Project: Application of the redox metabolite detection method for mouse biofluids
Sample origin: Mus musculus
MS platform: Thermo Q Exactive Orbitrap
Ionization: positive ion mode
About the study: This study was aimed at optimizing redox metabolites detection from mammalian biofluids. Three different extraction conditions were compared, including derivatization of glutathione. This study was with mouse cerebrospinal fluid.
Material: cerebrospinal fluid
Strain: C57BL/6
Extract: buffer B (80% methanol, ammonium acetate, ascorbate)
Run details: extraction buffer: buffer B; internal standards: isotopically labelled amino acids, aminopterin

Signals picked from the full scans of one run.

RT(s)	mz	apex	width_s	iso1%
560	279.180	2.3e4	17	-
562	253.014	6.0e4	11	-
562	231.033	4.0e4	9	-
562	275.258	2.2e4	27	-
563	249.030	3.1e4	9	-
563	759.220	2.6e4	29	-
563	212.149	1.6e4	11	-
563	155.081	1.6e4	6	-
566	256.092	3.8e4	15	-
566	336.105	3.1e4	21	-
566	360.150	3.1e4	14	-
566	247.226	1.9e4	23	-
566	250.891	1.9e4	9	-
568	233.174	3.4e4	77	-
568	137.984	2.2e4	11	-
568	164.136	1.8e4	9	-
568	314.146	1.7e4	12	-
568	278.903	1.7e4	15	-
569	274.910	4.3e4	59	-
569	125.038	3.9e4	47	-
569	244.932	3.5e4	68	-
569	193.159	2.2e4	27	-
569	218.895	1.7e4	11	-
571	435.300	5.6e4	83	-
571	155.118	4.5e4	56	-
571	278.124	3.9e4	29	-
571	172.141	2.7e4	36	-
571	400.886	2.6e4	9	-
571	180.159	2.5e4	38	-
571	404.235	2.4e4	23	-
571	237.169	2.2e4	39	-
571	191.066	2.2e4	21	-
571	580.321	2.1e4	29	-
571	166.046	2.1e4	41	-
571	189.149	1.9e4	14	-
572	213.048	5.7e4	20	-
572	384.114	3.7e4	15	-
572	168.123	3.0e4	48	-
572	432.238	2.2e4	33	-
572	175.112	2.0e4	39	-
572	256.175	1.7e4	14	-
572	153.066	1.6e4	12	-
572	177.112	1.5e4	8	-
574	87.044	2.0e4	18	-
575	226.097	2.2e4	23	-
575	240.096	2.1e4	21	-
575	273.253	1.9e4	11	-
575	156.149	1.6e4	6	-
577	261.121	3.2e4	33	-
577	577.413	3.0e4	41	-
577	298.346	2.3e4	29	-
577	457.158	2.3e4	8	-
577	549.412	2.2e4	14	-
577	229.199	2.0e4	12	-
577	201.160	1.7e4	15	-
578	202.068	7.5e4	8	-
578	167.154	6.4e4	20	-
578	140.118	5.1e4	14	-
578	181.008	5.1e4	9	-
578	263.073	4.8e4	23	-
578	249.095	4.7e4	15	-
578	557.246	4.6e4	39	-
578	143.081	4.5e4	8	-
578	141.139	4.4e4	29	-
578	125.107	4.0e4	77	-
578	266.123	3.7e4	9	-
578	127.087	3.6e4	46	-
578	160.181	3.3e4	46	-
578	493.407	3.2e4	21	-
578	117.102	3.1e4	49	-
578	173.092	2.8e4	14	-
578	752.513	2.7e4	12	-
578	114.066	2.7e4	11	-
578	221.111	2.7e4	26	-
578	204.123	2.6e4	11	-
578	308.279	2.6e4	35	-
578	89.055	2.5e4	9	-
578	166.107	2.5e4	36	-
578	169.086	2.5e4	47	-
578	306.300	2.4e4	9	-
578	489.361	2.3e4	15	-
578	180.102	2.3e4	9	-
578	621.438	2.2e4	23	-
578	153.139	2.1e4	23	-
578	138.103	2.1e4	14	-
578	344.227	2.1e4	18	-
578	159.065	1.8e4	23	-
578	312.362	1.6e4	9	-
578	288.253	1.5e4	11	-
580	145.170	6.2e4	23	-
580	493.349	5.8e4	32	-
580	176.055	4.9e4	12	-
580	372.065	4.1e4	45	-
580	117.139	3.9e4	17	-
580	153.071	3.8e4	12	-
580	316.188	3.8e4	21	-
580	374.062	3.6e4	38	-
580	72.081	3.4e4	49	-
580	205.971	3.3e4	15	-
580	240.142	3.3e4	56	-
580	600.519	3.3e4	23	-
580	364.136	3.1e4	18	-
580	425.287	2.8e4	44	-
580	142.134	2.7e4	35	-
580	252.159	2.6e4	35	-
580	537.355	2.6e4	26	-
580	165.113	2.5e4	12	-
580	128.071	2.3e4	24	-
580	118.068	2.1e4	30	-
580	141.066	2.1e4	20	-
580	158.045	2.1e4	8	-
580	600.467	2.0e4	12	-
580	628.550	1.9e4	9	-
580	118.050	1.9e4	24	-
580	116.002	1.9e4	23	-
580	522.384	1.6e4	11	-
581	75.093	4.7e4	51	-
581	318.079	3.4e4	18	-
581	129.102	2.7e4	32	-
581	88.039	2.6e4	12	-
581	278.268	2.3e4	29	-
581	189.994	2.3e4	12	-
581	413.265	2.2e4	18	-
581	76.039	2.0e4	6	-
581	364.342	1.8e4	23	-
581	169.170	1.7e4	8	-
581	235.154	1.6e4	32	-
583	154.021	5.5e4	18	-
583	192.024	4.6e4	14	-
583	214.006	2.4e4	11	-
583	255.978	2.1e4	15	-
584	322.909	3.8e4	66	-
584	185.117	2.8e4	43	-
584	203.143	2.5e4	21	-
584	354.284	2.1e4	26	-
584	183.989	2.0e4	8	-
584	220.133	1.8e4	11	-
586	216.063	2.7e4	9	-
586	535.264	2.4e4	30	-
586	759.220	2.2e4	19	-
586	123.080	2.1e4	21	-
587	197.154	2.5e4	53	-
587	374.903	2.4e4	44	-
587	166.144	2.3e4	14	-
587	326.146	1.9e4	21	-
587	314.146	1.7e4	11	-
587	239.128	1.7e4	26	-
589	160.120	3.3e4	54	-
590	186.185	3.2e4	355	-
590	183.102	2.7e4	45	-
590	268.190	2.4e4	23	-
590	125.038	2.3e4	8	-
590	198.001	2.3e4	20	-
592	399.144	5.3e4	16	-
592	214.059	4.6e4	14	-
592	134.045	3.5e4	17	-
592	178.009	3.1e4	17	-
592	206.055	2.7e4	14	-
592	244.993	2.3e4	11	-
592	240.010	2.0e4	8	-
592	280.162	1.9e4	21	-
592	251.070	1.8e4	9	-
592	509.323	1.7e4	11	-
592	155.154	1.6e4	15	-
592	130.933	1.5e4	17	-
593	141.051	7.8e4	467	-
593	205.001	4.5e4	17	-
593	116.071	2.3e4	20	-
593	92.046	1.5e4	9	-
593	229.143	1.5e4	8	-
595	216.985	3.5e4	13	-
595	125.038	3.2e4	27	-
595	206.003	2.9e4	12	-
595	220.067	2.7e4	14	-
595	180.110	2.0e4	42	-
595	408.368	1.8e4	10	-
595	157.028	1.7e4	14	-
596	173.021	5.4e4	8	-
596	137.984	3.5e4	49	-
596	445.119	2.3e4	20	-
596	164.136	2.1e4	19	-
596	213.185	1.7e4	12	-
596	180.102	1.6e4	12	-
596	223.096	1.4e4	13	-
598	193.008	6.0e4	16	-
598	74.098	4.9e4	18	-
598	236.998	4.5e4	14	-
598	138.091	2.7e4	45	-
598	180.044	2.7e4	39	-
598	126.066	2.7e4	46	-
598	124.112	2.4e4	43	-
598	206.988	1.9e4	10	-
598	298.346	1.7e4	9	-
598	196.105	1.6e4	14	-
598	182.024	1.5e4	13	-
600	242.132	4.2e4	15	-
600	263.111	4.0e4	15	-
600	195.003	4.0e4	13	-
600	612.181	3.3e4	9	-
600	109.101	2.4e4	17	-
